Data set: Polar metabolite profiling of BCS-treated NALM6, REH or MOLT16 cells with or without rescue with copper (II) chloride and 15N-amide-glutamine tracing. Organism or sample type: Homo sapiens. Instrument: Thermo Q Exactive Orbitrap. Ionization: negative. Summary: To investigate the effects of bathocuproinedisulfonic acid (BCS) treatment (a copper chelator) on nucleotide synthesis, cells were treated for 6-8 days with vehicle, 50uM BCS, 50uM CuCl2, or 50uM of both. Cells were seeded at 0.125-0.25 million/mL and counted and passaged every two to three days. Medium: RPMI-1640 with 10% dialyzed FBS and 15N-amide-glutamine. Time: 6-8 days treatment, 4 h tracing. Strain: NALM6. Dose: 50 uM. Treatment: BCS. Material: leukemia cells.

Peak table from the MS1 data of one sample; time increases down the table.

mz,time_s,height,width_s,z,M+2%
166.056,11,3.5e5,8,-,-
145.053,31,1.2e5,9,-,-
107.037,47,1.3e5,9,-,-
166.056,48,3.5e5,39,-,-
132.058,50,4.6e5,11,-,-
148.053,50,2.6e5,11,-,-
171.069,50,2.3e5,11,-,-
163.064,50,2.3e5,9,-,-
121.054,50,2.3e5,9,-,-
145.053,50,2.1e5,9,-,-
134.038,50,1.7e5,11,-,-
157.053,50,1.6e5,11,-,-
175.064,50,1.4e5,8,-,-
147.069,50,1.3e5,12,-,-
159.069,50,1.3e5,11,-,-
162.069,50,1.2e5,11,-,-
132.058,56,5.4e5,6,-,-
148.053,56,3.8e5,6,-,-
163.064,56,3.7e5,6,-,-
145.053,56,3.7e5,6,-,-
107.037,56,3.4e5,6,-,-
121.054,56,3.1e5,5,-,-
136.053,56,2.9e5,6,-,-
171.069,56,2.9e5,6,-,-
130.043,56,2.5e5,8,-,-
150.069,56,2.2e5,6,-,-
134.038,56,2.1e5,6,-,-
133.054,56,2.0e5,6,-,-
157.053,56,2.0e5,6,-,-
118.043,56,2.0e5,6,-,-
162.069,56,1.9e5,6,-,-
159.069,56,1.9e5,6,-,-
175.064,56,1.8e5,6,-,-
122.038,56,1.8e5,6,-,-
147.069,56,1.7e5,6,-,-
177.079,56,1.5e5,6,-,-
146.074,56,1.3e5,6,-,-
189.079,56,1.3e5,6,-,-
134.074,56,1.3e5,6,-,-
138.069,56,1.3e5,6,-,-
144.058,56,1.2e5,5,-,-
173.084,56,1.2e5,6,-,-
166.056,58,3.5e5,15,-,-
107.037,64,1.7e5,5,-,-
109.042,72,1.1e6,6,1,-
132.058,72,6.9e5,6,-,-
91.030,72,6.2e5,23,-,-
83.025,72,6.1e5,9,-,-
124.053,72,5.1e5,8,-,-
148.053,72,4.5e5,6,-,-
163.064,72,4.4e5,6,-,-
120.058,72,4.1e5,14,-,-
121.054,72,3.8e5,6,-,-
145.054,72,3.8e5,6,-,-
107.038,72,3.8e5,6,-,-
82.041,72,3.4e5,6,-,-
136.053,72,3.3e5,6,-,-
171.069,72,3.2e5,6,-,-
134.038,72,2.7e5,6,-,-
157.053,72,2.5e5,6,-,-
92.026,72,2.5e5,36,-,-
133.054,72,2.3e5,6,-,-
150.069,72,2.3e5,6,-,-
162.069,72,2.2e5,6,-,-
122.038,72,2.2e5,6,-,-
159.069,72,2.1e5,6,-,-
147.069,72,2.1e5,6,-,-
175.064,72,2.0e5,6,-,-
111.058,72,2.0e5,9,-,-
105.047,72,1.9e5,6,-,-
177.079,72,1.7e5,6,-,-
189.079,72,1.7e5,6,-,-
138.069,72,1.6e5,6,-,-
97.041,72,1.6e5,8,-,-
186.080,72,1.6e5,6,-,-
121.042,72,1.4e5,16,-,-
146.074,72,1.4e5,8,-,-
144.058,72,1.3e5,16,-,-
134.074,72,1.3e5,6,-,-
173.084,72,1.2e5,6,-,-
110.038,72,1.2e5,6,-,-
121.054,90,2.3e5,6,-,-
162.069,90,1.4e5,11,-,-
147.069,90,1.2e5,9,-,-
134.038,95,1.4e5,12,-,-
819.520,100,2.9e5,12,1,-
821.534,100,1.4e5,9,-,-
810.531,101,5.3e5,15,1,-
861.551,101,2.1e5,12,-,-
773.535,101,1.9e5,10,1,-
534.303,101,1.9e5,8,1,-
865.504,101,1.6e5,10,1,-
98.398,101,1.5e5,12,-,-
484.306,102,6.3e5,11,1,-
393.769,102,2.0e5,10,2,-
106.042,102,2.1e6,6,-,-
654.304,102,1.2e6,9,1,-
132.058,102,9.2e5,6,-,-
747.519,102,5.8e5,10,-,-
171.069,102,5.0e5,6,-,-
83.025,102,5.0e5,130,-,-
124.053,102,4.8e5,7,-,-
120.058,102,4.8e5,6,-,-
163.064,102,4.6e5,6,-,-
834.531,102,4.5e5,12,1,-
812.546,102,4.0e5,12,1,22
836.545,102,3.6e5,13,1,-
82.041,102,3.1e5,6,-,-
157.053,102,3.1e5,6,-,-
136.053,102,3.1e5,6,-,-
786.531,102,3.0e5,13,1,-
130.043,102,2.9e5,7,-,-
760.515,102,2.6e5,19,-,-
626.272,102,1.9e5,9,-,-
131.037,102,1.8e5,6,-,-
328.287,102,1.7e5,8,-,-
185.084,102,1.4e5,6,-,-
775.550,102,1.3e5,10,-,-
863.565,102,1.3e5,9,-,-
434.309,104,1.8e5,13,-,-
788.547,104,1.5e6,16,1,15
325.185,104,1.1e6,13,1,6
883.536,104,9.1e5,12,1,-
722.514,104,7.7e5,29,-,-
312.291,104,6.6e5,8,1,-
748.528,104,5.0e5,22,1,-
284.260,104,4.3e5,9,1,-
339.200,104,4.2e5,9,1,-
857.520,104,2.9e5,10,-,-
746.514,104,2.9e5,16,-,-
751.549,104,2.6e5,29,1,-
838.561,104,2.3e5,15,-,-
282.281,104,2.0e5,9,-,-
689.153,104,2.0e5,10,-,-
945.356,104,1.5e5,7,-,-
862.556,104,1.4e5,10,-,-
311.169,105,8.8e5,12,-,-
766.541,105,1.7e6,47,1,-
124.000,105,3.4e5,7,-,-
765.528,105,2.9e5,26,-,-
336.013,105,1.6e5,16,-,-
852.577,105,1.4e5,7,-,-
298.943,107,9.8e5,9,-,-
135.031,107,6.4e5,6,-,-
281.249,107,6.2e5,12,1,-
422.973,107,6.1e5,15,-,-
794.554,107,3.5e5,51,-,-
297.154,107,3.3e5,12,1,-
228.023,107,2.4e5,4,-,-
378.974,107,2.4e5,20,-,-
312.172,107,2.0e5,11,-,-
743.544,107,1.9e5,43,-,-
382.998,107,1.8e5,15,-,-
806.557,107,1.5e5,17,-,-
108.004,107,1.5e5,6,-,-
762.510,107,1.4e5,9,-,-
268.984,107,1.3e5,6,-,-
892.572,107,1.2e5,7,-,-
473.283,107,1.2e5,14,-,-
486.995,107,1.2e5,28,-,-
241.218,108,3.0e5,13,-,-
870.587,108,6.0e5,48,1,-
723.518,108,3.3e5,37,1,-
423.233,108,2.6e5,7,-,-
768.550,108,2.4e5,51,-,-
716.524,108,1.6e5,28,-,-
854.593,108,1.6e5,16,1,-
347.035,110,2.2e6,13,1,-
336.328,110,2.2e6,19,1,-
820.572,110,1.9e6,54,1,14
256.237,110,1.9e6,13,1,-
364.986,110,1.9e6,19,1,13
265.029,110,1.5e6,13,1,-
408.981,110,9.5e5,19,-,-
846.588,110,8.4e5,48,1,-
842.556,110,8.4e5,26,1,-
868.572,110,6.8e5,28,1,-
792.540,110,6.6e5,40,1,-
798.249,110,6.5e5,7,1,-
224.003,110,6.3e5,13,-,-
818.557,110,6.2e5,28,1,-
764.525,110,6.0e5,23,-,-
447.135,110,5.9e5,9,1,-
248.081,110,5.5e5,13,-,-
420.034,110,5.4e5,16,-,-
750.545,110,5.2e5,31,-,-
844.570,110,4.2e5,20,1,-
168.967,110,4.1e5,19,-,-
279.160,110,3.7e5,10,1,-
422.762,110,3.7e5,9,-,-
742.541,110,3.6e5,51,-,-
151.982,110,3.5e5,20,-,-
179.018,110,3.3e5,9,-,-
815.029,110,2.9e5,6,-,-
122.992,110,2.9e5,13,-,-
257.990,110,2.8e5,15,-,-
105.752,110,2.7e5,20,-,-
738.509,110,2.7e5,23,-,-
363.979,110,2.7e5,7,-,-
826.562,110,2.6e5,18,-,-
94.754,110,2.5e5,19,-,-
744.556,110,2.2e5,86,-,-
828.576,110,2.1e5,26,-,-
866.556,110,2.1e5,15,-,-
832.984,110,2.0e5,9,-,-
426.987,110,1.9e5,17,-,-
94.226,110,1.8e5,6,-,-
341.061,110,1.6e5,8,-,-
318.998,110,1.6e5,12,-,-
878.972,110,1.5e5,10,-,-
394.006,110,1.4e5,20,-,-
214.001,110,1.3e5,7,-,-
388.156,110,1.2e5,6,-,-
309.171,111,1.7e6,12,-,-
260.993,111,8.5e5,15,1,10
391.024,111,5.2e5,17,-,-
485.993,111,4.9e5,34,-,-
337.013,111,2.5e5,13,-,-
388.062,111,2.3e5,10,-,-
410.979,111,2.3e5,19,-,-
277.181,111,2.2e5,13,-,-
180.014,111,1.0e6,15,-,-
275.980,111,1.0e6,15,-,-
276.988,111,9.7e5,19,1,-
135.031,111,6.5e5,9,-,-
259.985,111,5.8e5,15,-,-
227.203,111,5.4e5,19,-,-
124.000,111,5.2e5,15,-,-
212.003,111,4.5e5,15,-,-
185.970,111,4.5e5,13,-,-
305.019,111,3.3e5,13,-,-
269.249,111,2.9e5,13,-,-
239.130,111,2.8e5,9,-,-
290.991,111,2.2e5,19,-,-
506.979,111,2.0e5,16,-,-
225.011,111,1.9e5,6,-,-
154.986,111,1.7e5,12,-,-
182.029,111,1.6e5,7,-,-
289.980,111,1.6e5,9,-,-
795.559,111,1.6e5,16,-,-
193.161,111,1.5e5,10,-,-
778.563,111,1.4e5,9,-,-
297.244,111,1.4e5,4,-,-
106.997,111,1.4e5,16,-,-
236.106,111,1.3e5,10,-,-
288.016,111,1.2e5,16,-,-
221.156,111,1.2e5,6,-,-
486.941,111,1.2e5,10,-,-
335.010,112,8.3e5,17,-,-
310.174,113,3.5e5,15,-,-
132.058,113,2.6e5,4,-,-
269.140,113,2.4e5,9,-,-
148.053,113,2.3e5,4,-,-
213.187,113,1.7e5,29,-,-
423.044,113,1.5e5,13,-,-
379.046,113,1.4e5,12,-,-
209.156,113,1.4e5,12,-,-
274.003,114,4.5e5,31,-,-
423.222,114,2.6e5,16,-,-
482.757,114,2.2e5,15,-,-
213.079,114,1.7e5,104,-,-
528.274,114,1.6e5,16,-,-
154.997,114,1.6e5,9,-,-
836.544,114,1.6e5,10,-,-
409.985,114,1.6e5,15,-,-
98.967,114,1.3e5,6,-,-
205.161,116,2.3e5,47,-,-
852.577,116,1.3e5,10,-,-
289.024,116,1.2e5,16,-,-
230.995,116,1.2e5,18,-,-
258.008,117,5.4e5,28,-,-
425.005,117,5.1e5,6,-,-
210.042,117,2.7e5,26,-,-
458.971,117,2.5e5,12,-,-
334.002,117,1.9e5,16,-,-
249.150,117,1.9e5,10,-,-
213.151,117,1.3e5,16,-,-
239.060,117,1.2e5,9,-,-
393.023,118,3.0e5,18,-,-
171.140,119,6.9e5,35,1,-
456.975,119,4.3e5,16,-,-
185.156,119,1.9e5,35,-,-
223.135,119,1.3e5,21,-,-
763.562,120,5.5e5,41,1,21
251.484,120,2.0e5,7,-,-
584.358,120,1.9e5,19,1,-
152.037,120,1.4e5,18,-,-
482.255,121,2.9e5,34,-,-
682.012,121,1.2e5,23,-,-
157.125,121,2.1e6,26,1,-
349.978,121,3.4e5,20,-,-
165.042,121,2.4e5,37,-,-
503.974,121,2.2e5,16,-,-
639.900,121,2.0e5,15,1,-
352.981,121,1.7e5,23,-,-
153.993,121,1.2e5,12,-,-
457.977,121,1.2e5,15,-,-
201.114,121,1.2e5,21,-,-
333.092,123,1.0e6,24,1,4
289.102,123,3.4e5,20,-,-
332.976,123,1.8e5,15,-,-
193.053,123,1.4e5,16,-,-
556.327,123,1.4e5,19,1,-
551.958,123,1.3e5,14,-,-
273.478,123,1.3e5,3,-,-
226.182,126,2.5e5,31,-,-
192.050,127,1.2e6,21,-,-
221.083,127,1.7e5,6,-,-
350.016,127,1.5e5,16,-,-
242.053,127,1.5e5,18,-,-
591.944,127,1.4e5,15,-,-
795.559,127,1.3e5,49,-,-
806.557,127,1.2e5,25,-,-
214.010,127,1.2e5,15,-,-
143.109,129,1.1e6,34,-,-
212.013,129,2.5e5,19,-,-
279.045,130,1.4e5,16,-,-
132.058,130,3.8e5,6,-,-
148.053,130,2.8e5,6,-,-
172.959,130,2.0e5,6,-,-
130.043,130,1.8e5,4,-,-
257.982,130,1.6e5,24,-,-
136.053,130,1.4e5,6,-,-
242.177,131,2.0e6,17,1,-
302.061,131,2.1e5,17,-,-
346.051,132,4.3e5,15,-,-
391.286,133,9.9e5,17,1,5
457.054,133,5.1e5,12,1,-
197.997,133,2.4e5,16,-,-
393.981,133,2.1e5,15,-,-
366.064,133,1.2e5,14,-,-
129.094,135,9.0e5,21,1,-
295.898,136,2.2e5,12,-,-
438.992,138,1.6e5,20,-,-
228.161,139,3.2e5,12,1,-
185.119,139,1.2e5,22,-,-
171.068,139,1.2e5,10,-,-
171.104,141,4.0e5,22,-,-
153.024,141,2.2e5,16,-,-
178.985,141,1.3e5,7,-,-
213.975,141,1.2e5,6,-,-
561.970,142,1.3e5,9,1,-
648.983,144,4.4e5,31,1,-
623.980,144,1.5e5,8,-,-
318.986,144,1.4e5,8,-,-
503.982,145,1.2e6,8,1,6
276.012,145,1.9e5,8,-,-
161.037,145,2.2e6,9,1,-
236.003,145,1.9e6,7,1,4
192.014,145,1.3e6,9,1,-
125.989,145,1.2e6,9,-,-
277.029,145,1.1e6,7,1,4
141.984,145,1.0e6,9,-,-
126.997,145,9.3e5,9,-,-
279.992,145,6.2e5,8,1,-
703.997,145,5.4e5,10,1,15
121.042,145,4.9e5,4,-,-
197.013,145,3.8e5,10,-,-
127.986,145,3.6e5,7,-,-
206.005,145,3.4e5,7,-,-
143.981,145,3.3e5,10,-,-
128.994,145,3.1e5,9,-,-
176.037,145,2.2e5,10,-,-
560.992,145,2.1e5,7,1,-
183.104,145,1.5e5,13,-,-
334.051,146,1.7e5,6,1,-
129.057,146,7.1e5,12,-,-
157.088,146,2.6e5,27,-,-
214.146,146,1.9e5,7,-,-
173.120,146,1.9e5,16,-,-
207.013,146,1.4e5,12,-,-
193.026,146,1.4e5,9,-,-
661.056,148,6.9e5,7,1,13
515.982,148,4.0e5,9,1,-
518.052,148,2.8e5,4,1,-
475.111,148,2.3e5,3,1,-
526.166,148,2.3e5,4,1,-
237.052,148,2.1e6,6,1,-
165.068,148,2.0e6,7,-,-
149.037,148,1.1e6,10,-,-
461.042,148,8.4e5,10,1,-
133.042,148,3.7e5,9,-,-
136.055,148,2.3e5,9,-,-
151.053,148,1.6e5,6,-,-
178.985,148,1.4e5,7,-,-
199.009,148,1.3e5,12,-,-
425.004,149,2.2e5,7,-,-
137.026,149,1.2e5,51,-,-
647.990,151,9.5e5,36,-,-
290.991,151,1.4e5,14,-,-
381.981,152,1.8e6,15,1,2
182.988,152,6.7e5,16,-,-
132.058,152,2.6e5,6,-,-
172.959,152,2.6e5,6,-,-
179.001,152,1.9e5,46,-,-
148.053,152,1.7e5,6,-,-
130.043,152,1.6e5,7,-,-
118.043,152,1.4e5,6,-,-
185.083,152,1.2e5,55,-,-
151.041,154,1.3e5,58,-,-
